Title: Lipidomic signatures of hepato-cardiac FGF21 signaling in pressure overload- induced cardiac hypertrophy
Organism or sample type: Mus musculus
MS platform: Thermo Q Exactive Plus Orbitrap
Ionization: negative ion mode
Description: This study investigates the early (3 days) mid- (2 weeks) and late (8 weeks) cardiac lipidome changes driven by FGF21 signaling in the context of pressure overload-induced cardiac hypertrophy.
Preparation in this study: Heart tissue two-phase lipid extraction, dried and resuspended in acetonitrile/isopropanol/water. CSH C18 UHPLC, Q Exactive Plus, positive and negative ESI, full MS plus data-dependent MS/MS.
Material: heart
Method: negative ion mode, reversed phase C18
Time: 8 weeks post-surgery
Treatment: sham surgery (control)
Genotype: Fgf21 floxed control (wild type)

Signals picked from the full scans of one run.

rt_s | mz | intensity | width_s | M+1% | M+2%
514 | 371.0153 | 7.1e4 | 56 | - | -
514 | 284.9984 | 6.6e4 | 9 | - | -
515 | 938.4711 | 2.0e5 | 22 | - | -
515 | 323.0137 | 1.0e5 | 32 | - | -
515 | 605.0442 | 9.9e4 | 5 | - | -
515 | 477.0380 | 9.0e4 | 6 | - | -
515 | 208.8483 | 7.0e4 | 8 | - | -
516 | 939.4700 | 4.1e5 | 18 | 67 | -
516 | 180.8583 | 3.4e5 | 11 | - | -
516 | 177.8588 | 2.7e5 | 7 | - | -
516 | 174.8597 | 2.5e5 | 11 | - | -
516 | 700.5298 | 2.5e5 | 8 | 44 | -
516 | 212.8486 | 2.0e5 | 21 | - | -
516 | 246.8236 | 1.7e5 | 10 | - | -
516 | 176.8583 | 1.7e5 | 6 | - | -
516 | 179.8589 | 1.6e5 | 16 | - | -
516 | 182.8605 | 1.4e5 | 11 | - | -
516 | 209.8490 | 1.4e5 | 7 | - | -
516 | 802.6176 | 1.1e5 | 8 | - | -
516 | 907.6279 | 9.6e4 | 9 | - | -
516 | 245.0041 | 8.8e4 | 15 | - | -
516 | 150.8882 | 8.0e4 | 11 | - | -
516 | 317.0068 | 7.9e4 | 12 | - | -
516 | 201.8581 | 7.5e4 | 9 | - | -
516 | 214.8458 | 7.0e4 | 5 | - | -
516 | 515.0152 | 6.9e4 | 45 | - | -
517 | 336.8560 | 8.5e4 | 11 | - | -
518 | 848.4559 | 1.1e5 | 8 | - | -
518 | 240.8249 | 1.0e5 | 8 | - | -
518 | 1029.5386 | 7.6e4 | 8 | 55 | -
518 | 248.8256 | 6.2e4 | 8 | - | -
519 | 690.5087 | 3.8e5 | 8 | 39 | -
519 | 906.6241 | 1.7e5 | 7 | - | -
519 | 242.9056 | 1.2e5 | 8 | - | -
519 | 244.8228 | 1.1e5 | 9 | - | -
519 | 199.8502 | 7.5e4 | 5 | - | -
519 | 994.5859 | 6.1e4 | 6 | - | -
520 | 736.5299 | 2.3e5 | 9 | 53 | -
520 | 779.5652 | 8.6e4 | 16 | - | -
520 | 625.5170 | 8.1e4 | 6 | - | -
520 | 611.0342 | 7.8e4 | 29 | - | -
520 | 455.0144 | 7.2e4 | 53 | - | -
520 | 224.9951 | 6.3e4 | 31 | - | -
520 | 293.1792 | 6.0e4 | 10 | - | -
521 | 819.5764 | 1.0e5 | 7 | - | -
521 | 337.0298 | 9.0e4 | 25 | - | -
521 | 212.9102 | 7.4e4 | 6 | - | -
521 | 156.0654 | 7.2e4 | 29 | - | -
521 | 515.0518 | 6.1e4 | 29 | - | -
522 | 789.6144 | 1.5e5 | 8 | - | -
522 | 160.9727 | 7.1e4 | 11 | - | -
522 | 218.8773 | 1.1e5 | 26 | - | -
522 | 166.0862 | 7.8e4 | 57 | - | -
522 | 746.5142 | 7.3e4 | 27 | - | -
522 | 212.9973 | 7.2e4 | 17 | - | -
522 | 369.0362 | 7.0e4 | 13 | - | -
522 | 230.9878 | 6.7e4 | 7 | - | -
522 | 159.0552 | 6.6e4 | 13 | - | -
523 | 777.6139 | 3.1e5 | 8 | 54 | 14
523 | 203.9402 | 2.1e5 | 22 | - | -
523 | 839.6011 | 9.2e4 | 12 | - | -
523 | 273.0169 | 8.4e4 | 28 | - | -
523 | 545.0260 | 6.1e4 | 15 | - | -
523 | 685.0512 | 6.1e4 | 16 | - | -
524 | 762.5454 | 3.1e5 | 9 | 50 | 16
524 | 767.5436 | 2.8e5 | 9 | 27 | -
525 | 206.9417 | 2.3e5 | 22 | - | -
525 | 178.8873 | 1.3e5 | 23 | - | -
525 | 899.5835 | 9.2e4 | 13 | - | -
525 | 226.9943 | 8.1e4 | 24 | - | -
525 | 861.5942 | 8.0e4 | 12 | - | -
525 | 784.5511 | 7.2e4 | 11 | - | -
525 | 279.0064 | 6.6e4 | 32 | - | -
525 | 161.8844 | 4.3e5 | 10 | - | -
525 | 201.9400 | 3.9e5 | 21 | - | -
525 | 202.9389 | 3.7e5 | 23 | - | -
525 | 847.5830 | 2.2e5 | 15 | 59 | -
525 | 726.5464 | 1.3e5 | 7 | 48 | -
525 | 241.0102 | 9.1e4 | 55 | - | -
525 | 300.9919 | 7.8e4 | 13 | - | -
525 | 593.0437 | 7.5e4 | 19 | - | -
525 | 417.0175 | 6.9e4 | 17 | - | -
526 | 838.5975 | 2.1e5 | 10 | - | -
526 | 771.5759 | 1.8e5 | 11 | - | -
526 | 176.8866 | 9.5e4 | 26 | - | -
526 | 437.0234 | 8.8e4 | 47 | - | -
526 | 770.5534 | 7.7e4 | 12 | - | -
526 | 161.8883 | 7.3e4 | 22 | - | -
526 | 793.5801 | 6.4e4 | 11 | - | -
526 | 301.0119 | 6.0e4 | 23 | - | -
526 | 445.0120 | 6.0e4 | 14 | - | -
527 | 834.6046 | 1.8e5 | 14 | - | -
527 | 575.0530 | 7.2e4 | 25 | - | -
527 | 433.0120 | 6.9e4 | 51 | - | -
527 | 219.0045 | 6.1e4 | 24 | - | -
528 | 200.9973 | 8.0e4 | 56 | - | -
528 | 519.0270 | 7.7e4 | 30 | - | -
528 | 565.0487 | 7.0e4 | 17 | - | -
528 | 693.0381 | 6.3e4 | 26 | - | -
528 | 158.8919 | 3.7e5 | 24 | - | -
